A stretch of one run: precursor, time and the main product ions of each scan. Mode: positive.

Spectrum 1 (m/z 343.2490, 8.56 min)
strong (>30%): 58.0693 70.0677 100.0836 215.1435 343.2443
medium (5-30%): 81.9980 84.0777 109.1328 116.0604 128.0763 128.8297 129.1090 136.0668 145.0751

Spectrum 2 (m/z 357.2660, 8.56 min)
strong (>30%): 357.2623
medium (5-30%): 70.0666 72.0807 84.0842 124.0778 142.0911 170.0855 229.1635 242.1586
weak (<5%): 101.1098 129.1058 152.0758 224.1470 298.1932

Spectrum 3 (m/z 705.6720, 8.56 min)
strong (>30%): 357.2729
medium (5-30%): 70.0666 72.0831 84.0854 86.1026 102.0588 104.0533 112.0918 124.0793 129.1074 142.0961 209.0993 229.1720 260.1154

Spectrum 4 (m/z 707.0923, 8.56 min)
strong (>30%): 86.0974 149.9378 201.1352 203.1833 204.0757 213.1035 248.1038 260.1154 339.8522 373.2098 476.3574 512.4181 533.4512 659.7144

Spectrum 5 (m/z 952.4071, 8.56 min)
strong (>30%): 156.0757 283.1829 283.7555 283.9662 288.7845 707.2468 714.4184 745.9095 781.8477 817.2206 849.5910 903.5597 935.1640 948.0712

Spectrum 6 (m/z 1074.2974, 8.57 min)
strong (>30%): 952.4555 952.6767 952.7852
medium (5-30%): 211.8600 213.8201 363.2266 472.2041 497.2084 605.7839 714.0916 819.0778 949.6297 953.0064 1061.8420

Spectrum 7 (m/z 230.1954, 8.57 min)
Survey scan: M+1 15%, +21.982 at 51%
strong (>30%): 82.0655 84.0829 98.0999 142.0928
medium (5-30%): 56.0502 57.0701 58.0682 68.0508 70.0666 71.0511 100.0808 144.1017
weak (<5%): 44.0495 50.0233

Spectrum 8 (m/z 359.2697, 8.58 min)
strong (>30%): 184.0791 185.0853 359.2680
medium (5-30%): 70.0630 71.0712 72.0807 73.0852 84.0829 85.0859 125.0817 142.0894 143.0930 175.1297 230.1560

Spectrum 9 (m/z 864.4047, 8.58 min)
strong (>30%): 71.9697 84.0468 86.0974 104.9656 175.8241 215.9688 233.1334 279.3505 319.8111 390.9019 501.7375 510.1396 590.3730 645.5189

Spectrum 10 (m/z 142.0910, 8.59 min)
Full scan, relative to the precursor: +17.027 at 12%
strong (>30%): 44.0486
medium (5-30%): 42.0351 43.0194 44.9986 49.9052 56.9811 58.9983 68.0533 69.0481 77.0385 82.0694 83.0027 89.0075 96.0591

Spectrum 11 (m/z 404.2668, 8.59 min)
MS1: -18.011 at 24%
strong (>30%): 46.0673 55.0823 72.0844 97.0326 99.1091 112.0503 175.0370 184.0870 187.1197 221.1090 258.1927 259.1918 316.1628 387.2351

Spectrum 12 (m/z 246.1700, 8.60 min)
strong (>30%): 100.0782 117.1045
medium (5-30%): 58.0661 60.0816 84.0830 118.0891
weak (<5%): 82.0656 85.0523 128.0702

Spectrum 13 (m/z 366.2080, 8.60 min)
strong (>30%): 46.0654 59.0502 80.9794 84.0547 85.0549 86.0989 100.0782 117.1091 147.0830 187.0832 228.1184 246.1975 306.9623
medium (5-30%): 114.0661

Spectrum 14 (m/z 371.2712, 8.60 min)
strong (>30%): 111.0454 129.0581 371.2663
medium (5-30%): 47.0704 57.0713 70.0620 71.0927 73.0493 83.0488 84.0843 85.0860 101.0648 113.1329 120.9699

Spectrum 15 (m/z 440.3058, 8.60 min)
strong (>30%): 440.3086
medium (5-30%): 83.0629 86.1002 93.9564 111.0454 112.9671 129.0613 143.0898 144.9180 147.1120 156.0812 169.0354 171.1248 320.9436

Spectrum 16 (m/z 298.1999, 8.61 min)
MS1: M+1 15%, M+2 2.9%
strong (>30%): 166.1047 193.1151 239.1244
medium (5-30%): 133.0804 136.0671 148.0921 165.0973 178.1071 194.0987 195.1280
weak (<5%): 122.0901 242.1700 244.0150 246.1094

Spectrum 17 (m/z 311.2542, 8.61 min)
strong (>30%): 57.0713 110.0702 156.0883 193.1171 239.1266 240.9599 255.1578
medium (5-30%): 46.0692 79.0248 83.0642 85.0471 100.0768 100.9080 104.9284

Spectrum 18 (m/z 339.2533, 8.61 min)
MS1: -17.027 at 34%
strong (>30%): 70.0655 184.0775 256.9703 339.2547
medium (5-30%): 56.9821 78.9836 118.0845 124.0874 125.0033 142.0880 154.0861 155.0891 161.1039 180.9883

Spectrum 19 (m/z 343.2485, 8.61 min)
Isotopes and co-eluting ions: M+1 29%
strong (>30%): 58.0683 100.0782 128.0718
medium (5-30%): 60.0806 70.0667 84.0818 97.0340 101.1086 105.1099 129.1061 156.0708 169.1396 215.1480 240.2493

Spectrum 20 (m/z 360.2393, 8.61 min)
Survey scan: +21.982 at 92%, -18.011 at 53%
strong (>30%): 49.9896 72.0820 85.0290 100.0754 101.0252 104.1180 116.0636 123.0454 127.0417 184.0871 214.9646 272.1331 343.2372 357.0107

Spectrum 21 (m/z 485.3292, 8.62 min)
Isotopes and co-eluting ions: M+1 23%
strong (>30%): 485.3292
medium (5-30%): 339.2521
weak (<5%): 70.0655 72.0808 84.0818 97.0285 122.0746 124.0780 142.0880 152.0847 280.1808 285.1759 357.2604 426.2471

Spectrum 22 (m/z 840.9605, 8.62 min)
strong (>30%): 485.3199
medium (5-30%): 70.0655 184.0852 186.0774 189.1535 190.2316 198.9372 201.2452 215.2655 238.9658 245.0787 262.1871 730.1736 743.1232

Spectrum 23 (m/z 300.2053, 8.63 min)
strong (>30%): 89.0606 136.0671 193.1151 194.1163 195.1201 240.1273 241.1258
medium (5-30%): 43.0194 45.0354 46.0702 57.0766 61.0815 69.0727 70.0667

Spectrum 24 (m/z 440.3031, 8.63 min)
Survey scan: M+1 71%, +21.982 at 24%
strong (>30%): 80.9883 96.0550 110.0776 140.1181 143.0916 147.1189 202.8774 203.8132 204.1464 206.0666 208.0707 209.0286 285.1901 320.8833

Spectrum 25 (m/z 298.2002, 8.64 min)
strong (>30%): 166.1048 193.1133 239.1202
medium (5-30%): 136.0623 136.9342 165.0938 178.1035 194.0968 195.1281
weak (<5%): 121.0767 133.0773 148.0922 176.0855 222.0988

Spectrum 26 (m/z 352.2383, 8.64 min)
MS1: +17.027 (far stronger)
strong (>30%): 239.1180 352.2366
medium (5-30%): 58.0683 70.0679 95.9752 96.9358 101.0592 136.0754 144.1038 184.0815 186.0334 193.1191 193.9422 243.0567

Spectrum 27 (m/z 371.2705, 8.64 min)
strong (>30%): 111.0470 129.0583 371.2721
medium (5-30%): 55.0563 57.0745 71.0880 84.0831 85.0848 101.0648 242.1680 243.1641 285.2164
weak (<5%): 56.0524 58.0662

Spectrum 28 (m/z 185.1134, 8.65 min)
strong (>30%): 58.0662 70.0667 84.0818 87.1020 98.0807 98.9875 125.0034 126.0079
medium (5-30%): 45.0344 67.0565 71.0738 72.0773 105.1128 128.1085

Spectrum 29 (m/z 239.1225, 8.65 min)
strong (>30%): 98.9777 193.1113
medium (5-30%): 44.0515 58.0673 61.0870 70.0667 71.0880 72.0820 84.0831 87.0981 96.9995 98.0793 122.0886 178.1054

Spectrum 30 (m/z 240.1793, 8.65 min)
strong (>30%): 57.9089 59.0524 73.0289 89.0620 97.1033 98.9763 103.9862 120.9546 124.0452 138.9694 149.0378 177.0061 180.9771 194.0577

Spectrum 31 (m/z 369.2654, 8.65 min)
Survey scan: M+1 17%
strong (>30%): 369.2628
medium (5-30%): 84.0831 241.1630
weak (<5%): 58.0673 70.0656 116.1106 126.0947 128.1085 144.1055 168.1068 213.1307 258.1930 296.2024 324.1974

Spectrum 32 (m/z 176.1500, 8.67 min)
strong (>30%): 70.0668 71.0703
medium (5-30%): 60.0567 84.0832 85.0862 117.0774 131.1052
weak (<5%): 43.0296 61.0530 72.0809 73.0843

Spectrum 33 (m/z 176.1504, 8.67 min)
strong (>30%): 70.0668 71.0715
medium (5-30%): 60.0567 61.0596 72.0809 84.0819 85.0875 117.0759 131.1068
weak (<5%): 43.0314 73.0867 116.0744

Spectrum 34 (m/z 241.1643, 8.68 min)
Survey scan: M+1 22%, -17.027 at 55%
strong (>30%): 98.9778

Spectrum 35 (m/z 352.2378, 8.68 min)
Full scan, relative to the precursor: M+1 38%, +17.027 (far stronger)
strong (>30%): 352.2370
medium (5-30%): 46.0645 84.0832 98.9778 115.0787 118.0328 121.0289 123.0487 126.0774 129.1015 184.0854 241.1698 243.0504 301.1624

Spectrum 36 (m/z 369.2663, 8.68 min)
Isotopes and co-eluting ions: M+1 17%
strong (>30%): 369.2686
medium (5-30%): 84.0832 241.1654
weak (<5%): 58.0662 116.1092 126.0948 128.1133 129.1047 144.1056 150.0949 168.1051 258.1910 296.2076 324.2053

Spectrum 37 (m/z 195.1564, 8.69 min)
strong (>30%): 47.9763 118.9290 122.0808 135.0934 136.0524 138.1306 150.1119 159.9607 163.0433
medium (5-30%): 98.9776 101.9597 103.0638 105.0450 107.0640

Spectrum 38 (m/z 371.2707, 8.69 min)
strong (>30%): 129.0550 371.2745
medium (5-30%): 58.0662 71.0868 84.0843 85.0860 101.0634 111.0455 242.1722 243.1683
weak (<5%): 128.1068 136.0655 241.1606 260.1997

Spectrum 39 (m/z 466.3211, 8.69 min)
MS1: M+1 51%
strong (>30%): 466.3203
medium (5-30%): 61.0364 70.0632 75.0434 84.0817 179.1138 195.1181 200.9383 223.1429 229.9603 241.8923 351.2585 368.0294 371.2745

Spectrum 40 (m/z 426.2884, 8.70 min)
strong (>30%): 136.0638 426.2848
medium (5-30%): 97.0340 122.0730 123.0766
weak (<5%): 84.0856 101.0634 181.0942 222.2243 276.1493 351.2690 369.2626

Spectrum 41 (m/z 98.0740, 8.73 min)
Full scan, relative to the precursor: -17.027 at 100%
strong (>30%): 40.0189 42.0351 54.0349
medium (5-30%): 43.0295 53.0395 56.9652 81.0452 98.0779
weak (<5%): 55.0479 56.0503 58.0512 59.0642 78.9823 82.1038

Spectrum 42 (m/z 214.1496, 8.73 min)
strong (>30%): 43.0176 53.9327 56.9652 58.0726 67.0564 70.0714 72.0820 76.0279 77.0422 79.0585 84.0817 93.0486 110.0717 186.0697

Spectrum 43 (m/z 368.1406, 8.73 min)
strong (>30%): 42.0679 46.0635 46.9221 48.0211 59.0610 61.0869 64.9488 68.9653 71.9508 72.0856 82.9387 177.1575 192.7695 310.2212

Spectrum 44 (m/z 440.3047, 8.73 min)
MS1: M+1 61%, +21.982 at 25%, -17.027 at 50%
strong (>30%): 84.0843 121.1462 126.1704 129.1508 156.0813 162.0400 224.1306 240.1164 256.8960 381.2353 440.3087
medium (5-30%): 123.8761 124.9735 127.9033

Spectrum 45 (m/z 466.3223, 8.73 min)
strong (>30%): 466.3233
medium (5-30%): 107.9499 118.0891 221.0067 223.1492 273.1332 327.0298 337.2051 343.0237 344.0187 368.0349
weak (<5%): 146.9348 150.0844 156.0813

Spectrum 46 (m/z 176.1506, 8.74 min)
strong (>30%): 70.0667 71.0690
medium (5-30%): 60.0566 61.0606 73.0865 84.0817 85.0860 117.0772
weak (<5%): 72.0522 116.0742 131.1050

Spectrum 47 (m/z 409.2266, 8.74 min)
strong (>30%): 70.0667 84.0817 129.1428 146.1709 202.0594 289.1769 329.1274
medium (5-30%): 71.0690 72.0856 112.1188 153.0933 226.1064 254.1351 409.2291

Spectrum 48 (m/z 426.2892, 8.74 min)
strong (>30%): 136.0671 426.2848
medium (5-30%): 84.0869 97.0312 101.0662 122.0777 123.0781 351.2480
weak (<5%): 70.0667 73.0757 199.1275 224.8634 248.1486 287.9045

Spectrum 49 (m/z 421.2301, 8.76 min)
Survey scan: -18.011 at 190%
strong (>30%): 123.0579 130.0708 289.1364 360.2099 376.2714 377.2343
medium (5-30%): 72.0832 77.9231 84.0818 97.0285 110.1042 145.8653 146.1235 156.0796

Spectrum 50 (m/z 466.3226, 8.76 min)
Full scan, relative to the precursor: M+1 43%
strong (>30%): 466.3206
medium (5-30%): 84.0818 223.1388 351.2482 369.2655
weak (<5%): 46.0683 52.0169 58.0180 70.0679 71.9711 118.0891 135.0821 143.0177 144.0903

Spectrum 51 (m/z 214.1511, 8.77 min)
strong (>30%): 58.0694 70.0667 83.0617 84.0818 95.0631 97.0769 109.0655 110.0732 172.9479
medium (5-30%): 43.0157 45.9101 47.9627 55.0198 57.0713

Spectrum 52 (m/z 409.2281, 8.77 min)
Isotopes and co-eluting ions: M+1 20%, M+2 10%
strong (>30%): 72.0820 84.0805 112.1129 129.1428 146.1693 202.0595 289.1769
medium (5-30%): 70.0667 128.0575 130.0708 184.0451 226.1107 347.2114 409.2320

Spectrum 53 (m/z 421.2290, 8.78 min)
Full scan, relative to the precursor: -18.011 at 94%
strong (>30%): 130.0692 377.2342
medium (5-30%): 70.0702 71.0856 72.0832 76.0622 84.0830 98.0973 123.0563 149.9673 256.9749 289.1292 302.2140 360.2044

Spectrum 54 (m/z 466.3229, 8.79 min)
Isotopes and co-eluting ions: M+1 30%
strong (>30%): 466.3173
medium (5-30%): 84.0830 351.2454 369.2680
weak (<5%): 70.0667 135.0837 161.8379 200.9403 206.0585 213.7999 223.1450 240.1818 345.0178 368.0349

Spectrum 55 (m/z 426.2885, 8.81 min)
strong (>30%): 136.0639 426.2881
medium (5-30%): 97.0313 123.0814
weak (<5%): 58.0662 72.0833 84.0844 101.0592 122.0715 226.1129 250.1008 271.2160 304.9911 351.2430

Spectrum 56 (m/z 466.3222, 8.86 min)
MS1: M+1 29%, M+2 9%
strong (>30%): 466.3200
weak (<5%): 42.0351 58.0661 84.0843 139.9717 145.9568 223.1448 240.1838 296.0594 343.0234 351.2557 368.0400 369.2650 390.3552

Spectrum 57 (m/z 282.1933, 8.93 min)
strong (>30%): 70.0667 84.0856 99.0825 162.9500 180.9788 223.9812
medium (5-30%): 56.0513 97.0284 102.0590 104.1080 134.1021 198.0857 226.1507 240.1816

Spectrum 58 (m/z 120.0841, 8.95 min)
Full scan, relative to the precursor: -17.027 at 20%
strong (>30%): 51.9390 56.0514 58.0726 59.0794 60.9860 65.0429 77.0423 102.0932 115.9835
medium (5-30%): 42.9826 43.9564 44.9072 46.9587 47.9258

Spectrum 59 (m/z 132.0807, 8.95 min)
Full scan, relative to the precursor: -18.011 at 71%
strong (>30%): 43.0554 44.0506 62.9318
medium (5-30%): 40.0483 41.0415 41.9714 45.0420 49.0118 51.9096 56.0472 58.0662 61.9202 69.0739 86.0651

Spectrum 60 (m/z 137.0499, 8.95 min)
strong (>30%): 94.0683
medium (5-30%): 41.0298 42.0361 44.0534 50.9150 53.0396 55.0177 65.0146 67.0266 72.0892 78.0360 118.9276 119.0395 120.0444

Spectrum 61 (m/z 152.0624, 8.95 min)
strong (>30%): 107.0772
medium (5-30%): 42.0078 43.0194 77.0386 78.0398 79.0561 92.0537 94.0669 106.0718 108.0801 109.0759 110.0379 116.0622 134.0632

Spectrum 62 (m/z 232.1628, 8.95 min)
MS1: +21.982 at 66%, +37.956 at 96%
strong (>30%): 41.0028 43.9154 45.0448 49.0630 49.9847 56.0514 64.0651 67.0876 71.0478 72.0845 84.0806 85.0317 85.9817 87.0811

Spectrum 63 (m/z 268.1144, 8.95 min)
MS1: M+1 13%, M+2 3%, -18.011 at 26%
strong (>30%): 136.0656 223.9837
medium (5-30%): 196.9759 250.9974
weak (<5%): 55.0198 57.0353 59.0513 73.0290 119.0380 251.9914

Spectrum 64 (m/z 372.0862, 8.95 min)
strong (>30%): 111.0471 123.0611 129.0599 136.0706 163.0435 268.0085 306.9480
medium (5-30%): 112.0475 121.8993 130.0629 132.8343 143.1253 145.8807 149.9606

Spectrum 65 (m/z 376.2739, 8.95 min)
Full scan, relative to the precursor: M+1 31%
strong (>30%): 90.9888 115.9109 116.0728 118.1228 124.8417 128.0465 130.9749 143.0312 144.8759 168.9735 286.1168 287.1351 293.1917 322.9058

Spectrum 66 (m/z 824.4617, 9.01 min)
strong (>30%): 176.8231 178.1937 178.9900 189.8792 242.1310 245.9334 254.0436 255.7106 262.2262 265.7609 269.2547 282.3401 624.8369 731.5005

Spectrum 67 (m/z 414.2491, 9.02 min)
strong (>30%): 46.0654 70.0667 136.0656
medium (5-30%): 44.0524 84.0470 86.0638 102.0577 123.0595 129.0551 186.0852 246.1096 247.1028 248.0846 259.2103

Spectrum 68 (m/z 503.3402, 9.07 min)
strong (>30%): 49.9201 58.0694 72.9005 77.0361 84.9358 89.0633 100.0783 101.0747 129.1109 140.0267 152.9283 154.1473 354.0774 375.2389

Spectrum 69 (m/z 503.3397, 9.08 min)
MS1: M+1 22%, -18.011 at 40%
strong (>30%): 503.3327
medium (5-30%): 100.0768 228.1843 354.0746 375.2306
weak (<5%): 63.9335 86.9722 117.0757 128.8683 138.0382 141.9993 172.8813 185.1373 193.8717

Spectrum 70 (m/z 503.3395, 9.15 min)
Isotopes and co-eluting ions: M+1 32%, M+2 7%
strong (>30%): 503.3327
medium (5-30%): 100.0768 169.1049 375.2415
weak (<5%): 58.0662 63.9987 86.0989 117.1031 228.1822 276.1657 354.0746 357.2232 402.0821 444.2634

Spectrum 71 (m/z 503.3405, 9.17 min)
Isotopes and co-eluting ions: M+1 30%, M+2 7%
strong (>30%): 503.3356
medium (5-30%): 100.0796 375.2386
weak (<5%): 58.0640 98.0987 117.1045 169.1012 214.1678 228.1821 290.1814 343.2136 354.0771 357.2284 444.2602

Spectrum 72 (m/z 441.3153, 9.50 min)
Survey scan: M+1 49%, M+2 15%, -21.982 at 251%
strong (>30%): 273.1194 441.3180
medium (5-30%): 70.0655 109.8963 110.1071 122.0715 127.1273 137.1826 144.1105 171.0109 225.1059 256.0948 361.0852 423.2032

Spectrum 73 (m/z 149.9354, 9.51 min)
strong (>30%): 61.0123 108.9071
medium (5-30%): 41.0397 43.0628 65.0407 66.0407 70.0644 91.0572 94.0641 107.0888 114.0933 121.0334 122.0436 132.0870

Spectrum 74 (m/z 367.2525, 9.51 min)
strong (>30%): 176.1490 244.1667
medium (5-30%): 190.0922 229.1429 262.1805 308.2172 336.2151 349.2494
weak (<5%): 80.0702 84.0844 97.0715 147.1156 177.0118 184.1044

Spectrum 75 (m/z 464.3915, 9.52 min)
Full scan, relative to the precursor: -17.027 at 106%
strong (>30%): 41.0073 46.0664 73.0530 75.0472 85.1030 87.9712 106.0167 127.1464 147.0696 149.0258 156.0814 342.0330 343.0344 431.0980

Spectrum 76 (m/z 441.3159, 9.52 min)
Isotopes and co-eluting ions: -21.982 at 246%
strong (>30%): 111.1463 154.8268 165.0650 168.8949 215.0101 225.0955 229.2706 235.0047 255.1108 273.1242 287.6949 314.1696 323.9066 361.0854

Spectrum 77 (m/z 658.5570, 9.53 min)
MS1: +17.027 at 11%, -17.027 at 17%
strong (>30%): 497.4010
medium (5-30%): 57.0703 91.9418 192.8575 202.1076 204.9466 206.0607 208.0810 274.7477 278.8958 313.7040 316.9408 334.1028 343.2739

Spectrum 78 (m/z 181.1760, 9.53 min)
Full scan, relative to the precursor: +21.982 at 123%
strong (>30%): 98.9790
medium (5-30%): 54.9854 96.9967 121.1076 124.1187 125.1118 136.0671 166.1536
weak (<5%): 40.9174 71.9556 83.0860 95.0645 96.0729 120.9669

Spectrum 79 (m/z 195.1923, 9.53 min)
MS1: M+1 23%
strong (>30%): 45.0344 83.0642 96.0688 98.9790 138.1257 181.1775 195.1889
medium (5-30%): 42.0369 70.9376 76.9769 106.0659 108.0814 115.0107 122.1056

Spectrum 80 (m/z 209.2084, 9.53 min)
strong (>30%): 153.1455 193.1483 194.1614
medium (5-30%): 51.9268 52.0362 59.0491 85.0212 108.0595 120.0813 124.0733 125.0584 152.0726 173.2030 179.1647

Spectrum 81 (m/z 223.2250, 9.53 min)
strong (>30%): 88.0239
medium (5-30%): 44.0477 47.0425 56.0514 58.0094 99.9714 102.0619 111.0884 113.0911 115.9032 134.0354 149.0274 209.1709 223.2269

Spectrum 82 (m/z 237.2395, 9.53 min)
strong (>30%): 125.0725
medium (5-30%): 88.0212 108.0478 181.1396
weak (<5%): 51.9511 55.0469 57.0702 59.0534 79.0885 80.0564 84.0856 149.1029 169.1012 196.1679

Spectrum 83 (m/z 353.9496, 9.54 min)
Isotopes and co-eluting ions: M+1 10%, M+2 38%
strong (>30%): 285.9073 340.9290
medium (5-30%): 46.0692 53.9255 69.0143 72.9893 102.0548 119.0915 123.1187 125.0725 263.8716 312.9276 313.9204 341.9158

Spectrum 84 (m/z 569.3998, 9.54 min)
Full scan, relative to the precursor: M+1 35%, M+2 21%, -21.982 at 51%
strong (>30%): 95.9779 98.9259 109.0992 112.9029 130.9490 137.9375 143.0865 163.0057 180.9354 214.8493 217.7595 247.9738 265.2385 476.1130

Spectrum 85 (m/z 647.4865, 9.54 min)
strong (>30%): 647.4893
medium (5-30%): 327.1291 535.6748
weak (<5%): 45.9053 46.9510 85.9985 115.8548 120.0243 137.0739 140.9528 158.9138 193.8697 197.9454 206.9390

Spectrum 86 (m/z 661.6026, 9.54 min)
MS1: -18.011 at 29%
strong (>30%): 647.4821 661.5978
medium (5-30%): 57.0023 65.9722 162.0990 173.1827 181.8743 200.0508 215.2635 248.1221 257.8340 265.9897 272.9150 279.0435

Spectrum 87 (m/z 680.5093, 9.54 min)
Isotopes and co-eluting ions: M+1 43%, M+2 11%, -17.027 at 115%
strong (>30%): 607.4120 663.4825
medium (5-30%): 193.1913 473.6875 551.3454 597.9656
weak (<5%): 51.8974 69.0330 77.9801 128.0130 159.8151 217.7823 229.1364 236.9129

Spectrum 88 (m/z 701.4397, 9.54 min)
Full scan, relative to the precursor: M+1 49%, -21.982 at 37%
strong (>30%): 607.4120 663.4789
medium (5-30%): 43.0130 99.9222 122.8709 134.8812 191.9938 200.0886 206.0484 210.8287 211.9422 544.2734 551.3520 620.4561

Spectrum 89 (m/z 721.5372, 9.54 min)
strong (>30%): 59.0523 73.9626 74.9984 80.1155 87.0102 125.0521 174.1161 179.1346 218.1869 225.8888 286.1403 527.9905 612.1526 721.5409

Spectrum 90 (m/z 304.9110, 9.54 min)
strong (>30%): 69.0692 123.0735 150.0586 166.0395 175.9121 201.0957 203.0396 203.1978 212.0118 214.1124 226.1086 228.0357 262.8316 270.0852

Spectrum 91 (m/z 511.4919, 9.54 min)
strong (>30%): 104.9889 126.9467 183.2376 185.0838 240.2471 250.8814 255.0680 258.7984 261.7573 264.2004 305.1848 310.7289 387.7166 391.2780

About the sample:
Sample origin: Homo sapiens
Mass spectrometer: ABI Sciex 6600 TripleTOF
This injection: genotype: YEATS9 knockdown; strain: MCF-7; material: breast cancer cells; sample source: MCF-7 cell; chromatography: Reversed phase; ACQUITY UPLC BEH Amide (100 x 2.1mm,1.7um)
Dataset: Untargeted metabolomic profile in control and YEATS4 knockdown MCF-7 cells
